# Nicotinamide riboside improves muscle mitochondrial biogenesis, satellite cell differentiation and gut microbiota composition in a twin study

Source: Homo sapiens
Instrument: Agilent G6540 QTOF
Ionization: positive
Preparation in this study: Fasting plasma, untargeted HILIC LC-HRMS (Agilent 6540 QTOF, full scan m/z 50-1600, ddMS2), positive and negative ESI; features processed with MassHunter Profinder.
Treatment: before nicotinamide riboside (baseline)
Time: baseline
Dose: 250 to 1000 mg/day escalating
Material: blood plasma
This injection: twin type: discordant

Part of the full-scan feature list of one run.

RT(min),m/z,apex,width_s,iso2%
10.20,89.060,5.3e2,6,-
10.21,273.252,4.1e2,12,-
10.23,181.169,3.9e2,6,-
10.24,437.346,1.1e3,19,-
10.24,193.972,4.0e2,7,-
10.25,309.229,6.4e2,10,-
10.25,708.512,5.4e2,11,-
10.25,537.531,5.0e2,9,-
10.25,419.313,3.7e2,6,-
10.25,111.056,3.7e2,4,-
10.26,227.176,6.9e2,7,-
10.26,239.081,5.0e2,15,-
10.27,209.138,6.8e2,14,-
10.27,195.185,5.8e2,16,-
10.27,182.138,5.0e2,4,-
10.27,59.060,3.7e2,9,-
10.28,212.151,9.3e2,5,-
10.28,243.287,4.1e2,12,-
10.29,124.039,6.2e2,6,-
10.29,196.124,5.8e2,11,-
10.29,350.322,4.0e2,7,-
10.29,193.929,3.9e2,15,-
10.30,340.348,4.1e2,9,-
10.32,208.134,8.2e2,9,-
10.33,124.086,9.5e2,9,-
10.33,384.347,8.4e2,17,-
10.33,212.148,7.6e2,7,-
10.33,237.232,5.8e2,7,-
10.33,235.001,4.1e2,9,-
10.34,340.353,4.2e2,11,-
10.34,294.207,4.1e2,11,-
10.35,208.171,5.1e2,15,-
10.37,229.199,5.3e2,12,-
10.37,291.908,4.4e2,6,-
10.38,392.288,2.2e3,118,-
10.38,114.091,4.9e2,8,-
10.38,395.168,4.2e2,15,-
10.38,408.370,3.8e2,10,-
10.39,152.118,1.4e3,8,-
10.39,212.150,9.1e2,4,-
10.39,358.368,4.1e2,4,-
10.41,223.155,1.2e3,26,-
10.41,393.291,4.9e2,24,-
10.41,152.099,4.8e2,17,-
10.41,113.133,4.6e2,6,-
10.41,166.121,4.3e2,9,-
10.41,298.221,3.7e2,13,-
10.42,226.162,6.7e2,11,-
10.42,183.111,5.9e2,7,-
10.42,196.152,4.7e2,10,-
10.42,312.236,4.5e2,10,-
10.43,512.414,5.3e2,18,-
10.43,378.322,4.6e2,8,-
10.43,133.082,3.7e2,7,-
10.44,424.362,5.4e2,19,-
10.44,123.056,5.1e2,5,-
10.45,157.170,4.7e2,22,-
10.45,422.329,4.4e2,11,-
10.45,182.137,3.9e2,6,-
10.46,139.048,4.4e2,4,-
10.47,145.985,5.4e2,13,-
10.47,267.180,3.7e2,5,-
10.48,239.151,8.5e2,6,-
10.48,124.039,6.2e2,11,-
10.49,240.180,4.6e2,4,-
10.49,366.372,4.2e2,6,-
10.50,212.149,1.3e3,26,-
10.50,279.159,5.7e2,18,-
10.50,225.133,5.6e2,4,-
10.50,468.390,4.8e2,31,-
10.51,132.102,1.1e3,18,-
10.51,234.956,3.8e2,7,-
10.52,350.327,5.1e2,7,-
10.53,556.435,4.1e2,7,-
10.53,289.291,3.8e2,12,-
10.54,111.055,8.1e2,15,-
10.54,237.233,6.8e2,10,-
10.54,197.128,5.0e2,13,-
10.54,139.048,4.8e2,3,-
10.55,435.322,1.3e3,60,-
10.55,239.149,1.1e3,16,-
10.55,103.049,5.5e2,21,-
10.56,209.138,9.7e2,21,-
10.56,123.089,4.6e2,11,-
10.57,142.098,1.1e3,2,-
10.57,150.113,7.9e2,28,-
10.57,143.117,5.0e2,21,-
10.58,288.290,1.2e3,27,-
10.58,384.403,7.8e2,26,-
10.58,196.154,5.9e2,18,-
10.58,193.929,5.2e2,5,-
10.58,155.081,5.2e2,12,-
10.59,111.091,4.2e2,6,-
10.59,218.982,3.9e2,4,-
10.60,199.133,8.0e2,13,-
10.60,322.287,4.9e2,9,-
10.61,251.185,1.2e3,10,-
10.61,240.178,6.0e2,7,-
10.61,312.362,5.6e2,22,-
10.61,239.082,5.4e2,5,-
10.62,435.321,1.0e3,3,-
10.62,145.076,7.0e2,10,-
10.62,225.131,6.5e2,14,-
10.62,298.224,5.4e2,5,-
10.62,316.321,4.9e2,17,-
10.62,145.982,4.0e2,3,-
10.63,295.212,1.4e3,20,-
10.63,222.113,1.4e3,13,-
10.63,382.379,9.5e2,26,-
10.63,243.288,4.5e2,12,-
10.64,203.063,6.0e2,10,-
10.64,419.316,4.6e2,4,-
10.65,168.123,2.1e3,20,-
10.65,256.176,8.2e2,28,-
10.65,165.112,7.9e2,32,-
10.65,281.196,7.6e2,20,-
10.65,237.234,6.9e2,9,-
10.66,129.102,7.1e2,16,-
10.66,117.091,4.2e2,12,-
10.66,103.075,3.7e2,3,-
10.67,196.126,1.0e3,10,-
10.67,181.169,5.6e2,6,-
10.67,107.069,5.3e2,8,-
10.67,658.512,4.5e2,9,-
10.67,145.985,4.3e2,6,-
10.68,237.170,1.6e3,23,-
10.68,309.227,9.8e2,5,-
10.68,139.050,5.8e2,18,-
10.68,208.132,5.4e2,7,-
10.68,273.252,4.5e2,11,-
10.68,227.177,4.1e2,2,-
10.69,708.511,1.8e3,5,17
10.69,707.496,9.8e2,5,-
10.69,179.127,7.3e2,12,-
10.69,238.173,4.8e2,7,-
10.70,336.325,9.0e2,12,-
10.70,384.400,6.0e2,3,-
10.70,582.593,3.8e2,4,-
10.71,780.634,5.0e2,7,-
10.71,378.321,4.5e2,9,-
10.71,694.494,4.3e2,4,-
10.73,193.143,1.3e3,28,-
10.73,522.595,5.3e2,9,-
10.73,235.000,4.6e2,18,-
10.74,614.484,6.8e2,10,-
10.74,281.198,6.3e2,6,-
10.74,358.092,4.6e2,7,-
10.75,239.080,6.5e2,6,-
10.75,593.598,4.6e2,6,-
10.75,550.626,3.9e2,7,-
10.76,152.100,5.9e2,6,-
10.76,282.281,5.3e2,9,-
10.76,726.619,4.8e2,6,-
10.76,756.633,4.3e2,7,-
10.76,199.127,4.0e2,5,-
10.77,740.637,4.4e2,4,-
10.77,208.135,3.8e2,7,-
10.78,131.929,3.9e2,9,-
10.79,658.505,5.2e2,7,-
10.79,89.060,4.9e2,14,-
10.80,226.126,4.6e2,6,-
10.80,152.098,3.8e2,13,-
10.81,768.703,5.1e2,7,-
10.82,172.956,7.4e2,12,-
10.83,312.328,1.1e3,5,-
10.83,700.628,9.3e2,7,-
10.83,381.340,5.0e2,7,-
10.83,209.102,3.7e2,16,-
10.85,683.601,5.1e2,7,-
10.85,684.611,4.0e2,8,-
10.85,794.724,3.9e2,7,-
10.87,227.172,4.6e2,11,-
10.87,150.126,4.3e2,6,-
10.87,601.471,4.2e2,6,-
10.87,821.735,4.1e2,4,-
10.88,848.764,4.4e2,16,-
10.89,810.758,5.0e2,5,-
10.89,820.742,5.0e2,5,-
10.89,454.376,4.3e2,6,-
10.89,223.151,4.3e2,6,-
10.89,874.782,3.9e2,8,-
10.90,822.756,7.2e2,8,-
10.90,796.737,4.6e2,7,-
10.90,902.819,4.6e2,10,-
10.90,279.160,4.2e2,13,-
10.90,782.723,3.9e2,9,-
10.91,363.314,6.4e2,6,-
10.91,876.803,4.2e2,9,-
10.92,200.164,5.5e2,7,-
10.92,876.795,5.3e2,7,-
10.93,337.325,5.3e2,3,-
10.94,237.170,5.0e2,6,-
10.94,251.154,4.4e2,6,-
10.94,528.435,3.8e2,4,-
10.95,169.086,4.0e2,2,-
10.96,243.206,5.3e2,7,-
10.96,824.766,4.6e2,9,-
10.96,347.319,4.3e2,5,-
10.97,351.328,6.2e2,11,-
10.97,208.169,3.7e2,4,-
10.98,251.185,5.5e2,20,-
10.98,364.308,5.0e2,6,-
10.98,440.378,4.5e2,5,-
10.98,498.404,3.7e2,7,-
10.98,298.045,3.7e2,9,-
10.99,309.232,4.5e2,2,-
10.99,392.342,4.5e2,9,-
11.00,125.090,5.4e2,4,-
11.02,212.145,1.3e3,10,-
11.03,372.348,5.4e2,6,-
11.03,408.332,4.8e2,6,-
11.03,760.580,4.1e2,7,-
11.03,135.056,3.9e2,5,-
11.04,366.320,4.9e2,6,-
11.04,133.077,4.8e2,6,-
11.04,716.548,3.9e2,26,-
11.04,172.133,3.9e2,9,-
11.05,123.092,7.6e2,4,-
11.06,344.226,6.6e2,16,-
11.06,209.154,6.0e2,8,-
11.06,123.055,4.9e2,27,-
11.08,234.097,5.5e2,15,-
11.08,169.086,5.4e2,12,-
11.08,659.513,4.5e2,27,-
11.08,240.194,4.3e2,6,-
11.09,378.325,1.1e3,26,-
11.09,644.495,7.6e2,18,-
11.09,226.124,5.8e2,7,-
11.10,392.289,6.0e2,24,-
11.10,672.520,5.6e2,7,-
11.10,566.569,5.5e2,18,-
11.10,223.218,5.3e2,6,-
11.10,344.231,4.1e2,5,-
11.11,347.315,6.5e2,14,-
11.11,325.206,6.1e2,9,-
11.11,223.988,6.0e2,13,-
11.11,149.023,4.6e2,2,-
11.11,528.424,3.8e2,5,-
11.12,337.328,8.2e2,9,-
11.12,218.078,5.8e2,23,-
11.12,198.186,5.1e2,10,-
11.12,243.135,5.0e2,7,-
11.12,645.495,4.9e2,16,-
11.13,498.396,5.8e2,8,-
11.13,356.314,3.7e2,11,-
11.14,227.173,1.4e3,8,-
11.14,133.083,6.5e2,8,-
11.15,585.475,5.9e2,26,-
11.15,325.201,5.5e2,21,-
11.16,230.176,7.2e2,12,-
11.16,364.306,4.1e2,9,-
11.17,319.284,6.2e2,13,-
11.17,297.243,5.8e2,13,-
11.17,349.295,5.8e2,6,-
11.17,255.206,4.3e2,12,-
11.17,268.140,4.1e2,9,-
11.17,732.545,3.9e2,14,-
11.18,372.275,6.7e2,19,-
11.18,228.229,5.3e2,9,-
11.18,484.402,5.1e2,7,-
11.18,142.123,5.0e2,4,-
11.18,283.284,3.9e2,4,-
11.19,760.581,5.3e2,18,-
11.19,235.130,4.9e2,4,-
11.19,172.169,4.0e2,17,-
11.20,644.492,8.2e2,9,-
11.20,234.222,7.2e2,13,-
11.20,746.558,4.5e2,9,-
11.20,157.133,4.0e2,13,-
11.21,333.301,8.9e2,6,-
11.21,195.149,6.6e2,5,-
11.21,311.188,4.7e2,8,-
11.21,147.056,4.4e2,8,-
11.22,351.330,9.2e2,6,-
11.22,256.175,7.1e2,9,-
11.22,208.171,4.2e2,7,-
11.23,133.077,6.1e2,4,-
11.23,322.284,5.5e2,15,-
11.23,149.023,4.3e2,19,-
11.23,176.142,3.9e2,3,-
11.24,239.149,1.0e3,35,-
11.24,385.351,8.1e2,57,-
11.24,484.382,4.1e2,3,-
11.24,327.202,4.0e2,10,-
11.24,312.161,3.9e2,5,-
11.25,469.393,1.3e3,17,-
11.25,396.332,4.3e2,6,-
11.26,406.204,4.3e2,7,-
11.27,282.279,1.2e3,23,-
11.27,200.166,7.9e2,5,-
11.27,209.164,5.8e2,9,-
11.27,290.285,5.4e2,19,-
11.27,407.337,3.7e2,5,-
11.28,213.196,8.9e2,10,-
11.28,112.039,7.1e2,8,-
11.28,337.329,6.6e2,7,-
11.28,440.383,5.9e2,7,-
11.28,138.103,5.7e2,14,-
11.28,92.933,5.5e2,20,-
11.28,347.312,5.0e2,4,-
11.29,199.130,8.9e2,9,-
11.29,466.373,3.8e2,23,-
11.31,245.193,8.0e2,10,-
11.31,235.135,5.9e2,4,-
11.31,198.185,5.9e2,17,-
11.31,542.426,4.3e2,14,-
11.31,131.081,3.9e2,6,-
11.31,759.574,3.9e2,22,-
11.31,341.355,3.8e2,12,-
11.32,147.983,6.9e2,16,-
11.32,372.346,6.2e2,22,-
11.32,110.060,5.9e2,2,-
11.32,782.568,5.9e2,8,-
11.32,429.339,5.4e2,41,-
11.33,280.240,4.2e2,4,-
11.34,257.222,8.4e2,26,-
11.34,209.160,5.9e2,6,-
11.34,319.283,5.8e2,6,-
11.34,318.026,4.4e2,12,-
11.34,924.017,3.9e2,6,-
11.34,456.352,3.7e2,7,-
11.35,644.500,8.1e2,4,-
11.35,758.571,7.4e2,12,-
11.35,124.039,6.4e2,3,-
11.35,408.332,5.9e2,16,-
11.35,300.225,5.6e2,6,-
11.35,306.280,4.9e2,18,-
11.35,228.231,4.7e2,3,-
11.36,234.222,8.5e2,13,-
11.36,224.129,7.1e2,8,-
11.36,172.097,6.3e2,10,-
11.36,153.138,5.5e2,12,-
11.36,498.402,5.2e2,15,-
11.36,746.563,4.6e2,13,-
11.36,280.262,4.4e2,5,-
11.37,181.169,6.2e2,10,-
11.37,352.321,5.7e2,12,-
11.37,454.371,4.8e2,2,-
11.37,343.295,4.7e2,5,-
11.37,256.229,4.6e2,5,-
11.38,159.158,9.9e2,10,-
11.38,172.134,6.4e2,4,-
11.38,410.348,4.2e2,12,-
11.39,335.279,3.8e2,8,-
11.40,243.207,1.2e3,20,-
11.40,365.344,8.3e2,22,-
11.40,234.099,6.2e2,5,-
11.40,283.177,5.9e2,13,-
11.40,242.150,4.8e2,6,-
11.40,645.498,4.5e2,27,-
11.40,280.240,4.4e2,7,-
11.40,240.198,4.2e2,4,-
11.42,309.297,8.3e2,23,-
11.42,266.223,6.4e2,10,-
11.42,107.070,6.1e2,11,-
11.42,672.529,4.7e2,4,-
11.42,61.039,3.9e2,6,-
11.43,208.169,7.1e2,6,-
11.43,344.231,5.2e2,9,-
11.43,144.137,3.8e2,8,-
11.44,675.676,8.0e2,84,-
11.44,300.202,7.9e2,17,-
11.44,277.200,7.2e2,10,-
11.44,223.217,5.6e2,20,-
11.44,400.307,3.9e2,10,-
11.45,223.988,5.5e2,6,-
11.45,396.356,5.3e2,16,-
11.45,542.436,4.2e2,10,-
11.45,586.464,3.7e2,8,-
11.46,209.164,7.5e2,4,-
11.46,178.159,7.1e2,27,-
11.46,283.282,6.1e2,6,-
11.46,659.516,5.3e2,13,-
11.46,199.180,5.0e2,20,-
11.46,225.122,4.3e2,4,-
11.46,267.173,3.7e2,9,-
11.47,378.322,9.7e2,6,-
11.47,114.091,8.7e2,14,-
11.47,89.060,6.4e2,11,-
11.47,440.381,5.8e2,12,-
11.47,170.118,4.8e2,4,-
11.47,244.264,4.4e2,5,-
11.47,528.435,4.4e2,9,-
11.47,344.224,4.2e2,6,-
11.48,470.393,5.2e2,9,-
11.49,364.304,5.3e2,5,-
11.49,676.682,4.9e2,13,-
11.50,193.144,8.8e2,11,-
11.50,262.254,7.4e2,33,-
11.50,213.143,7.0e2,23,-
11.50,422.350,6.6e2,15,-
11.50,235.130,6.6e2,21,-
11.50,437.372,4.4e2,16,-
11.50,297.245,3.8e2,4,-
11.51,289.292,7.6e2,9,-
11.51,313.327,7.6e2,2,-
11.51,172.170,6.3e2,6,-
11.51,166.122,4.7e2,5,-
11.51,167.153,4.6e2,21,-
11.51,169.130,4.6e2,18,-
